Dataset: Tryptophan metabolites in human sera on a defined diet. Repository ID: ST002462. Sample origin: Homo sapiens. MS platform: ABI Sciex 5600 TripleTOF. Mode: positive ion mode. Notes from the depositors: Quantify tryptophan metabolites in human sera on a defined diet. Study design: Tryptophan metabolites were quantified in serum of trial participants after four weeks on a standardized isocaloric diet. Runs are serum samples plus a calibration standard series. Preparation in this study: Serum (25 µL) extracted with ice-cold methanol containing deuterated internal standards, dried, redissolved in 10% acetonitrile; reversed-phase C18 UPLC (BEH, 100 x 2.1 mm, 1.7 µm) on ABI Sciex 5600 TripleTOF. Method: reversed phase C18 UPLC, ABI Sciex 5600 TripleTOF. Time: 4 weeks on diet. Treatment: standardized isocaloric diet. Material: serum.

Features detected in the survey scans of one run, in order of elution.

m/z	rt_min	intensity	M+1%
96.052	2.30	1.2e2	-
100.940	2.30	1.2e2	-
97.036	2.30	7.5e1	-
129.983	2.30	7.0e1	-
128.044	2.30	5.2e1	-
188.088	2.34	5.1e2	-
161.114	2.34	6.0e1	-
185.176	2.34	3.8e1	-
223.088	2.38	1.6e2	-
136.941	2.38	9.8e1	-
125.110	2.38	6.9e1	-
143.122	2.38	3.3e1	-
101.068	2.42	2.4e2	-
215.995	2.42	8.5e1	-
275.918	2.42	8.3e1	-
127.086	2.42	7.7e1	-
165.107	2.42	4.5e1	-
125.070	2.42	4.2e1	-
185.979	2.42	4.0e1	-
231.196	2.46	5.4e2	-
249.081	2.46	1.1e2	-
167.084	2.49	2.7e2	-
195.138	2.49	1.4e2	-
224.093	2.49	1.1e2	-
201.977	2.49	1.0e2	-
197.926	2.49	7.8e1	-
226.101	2.49	7.1e1	-
385.354	2.49	6.4e1	-
188.110	2.49	6.3e1	-
162.127	2.49	6.0e1	-
217.882	2.49	5.7e1	-
132.018	2.49	4.9e1	-
102.023	2.49	4.5e1	-
262.068	2.53	5.3e2	-
223.131	2.53	1.8e2	-
171.082	2.53	8.6e1	-
221.175	2.53	7.5e1	-
211.081	2.53	7.1e1	-
293.889	2.57	1.3e2	-
125.072	2.57	9.6e1	-
202.128	2.57	8.2e1	-
163.957	2.57	6.3e1	-
155.123	2.57	6.2e1	-
179.125	2.57	5.2e1	-
281.081	2.61	1.2e2	-
180.123	2.61	1.0e2	-
193.142	2.61	8.4e1	-
125.981	2.61	8.3e1	-
137.058	2.61	7.9e1	-
270.312	2.61	7.3e1	-
274.044	2.61	5.3e1	-
124.090	2.61	4.7e1	-
116.939	2.61	4.6e1	-
189.976	2.61	4.2e1	-
127.064	2.61	3.5e1	-
144.079	2.65	5.6e2	-
98.068	2.65	2.9e2	-
166.064	2.65	2.4e2	-
185.100	2.65	1.9e2	-
70.069	2.65	1.6e2	-
243.910	2.65	1.1e2	-
159.128	2.65	7.4e1	-
121.075	2.65	6.9e1	-
170.098	2.65	5.0e1	-
211.130	2.69	2.7e2	-
162.073	2.69	1.7e2	-
126.971	2.69	1.2e2	-
134.082	2.69	1.0e2	-
118.950	2.69	9.9e1	-
100.120	2.69	6.5e1	-
115.060	2.69	5.5e1	-
206.968	2.69	3.7e1	-
310.165	2.72	6.6e2	-
59.053	2.72	2.5e2	-
55.013	2.72	1.8e2	-
275.923	2.72	1.6e2	-
199.128	2.72	1.2e2	-
153.069	2.72	1.0e2	-
83.056	2.72	8.1e1	-
132.976	2.72	5.2e1	-
125.997	2.72	4.6e1	-
178.141	2.72	3.1e1	-
136.074	2.76	4.8e2	-
391.330	2.76	4.1e2	23
122.069	2.76	3.2e2	-
157.981	2.76	2.8e2	-
239.116	2.76	2.6e2	-
278.263	2.76	2.5e2	-
175.995	2.76	1.9e2	-
369.395	2.76	1.7e2	-
173.146	2.76	1.6e2	-
192.179	2.76	1.6e2	-
103.964	2.76	1.6e2	-
122.107	2.76	1.5e2	-
172.113	2.76	1.5e2	-
279.190	2.76	1.5e2	-
197.113	2.76	1.4e2	-
190.127	2.76	1.3e2	-
177.000	2.76	1.3e2	-
171.097	2.76	1.3e2	-
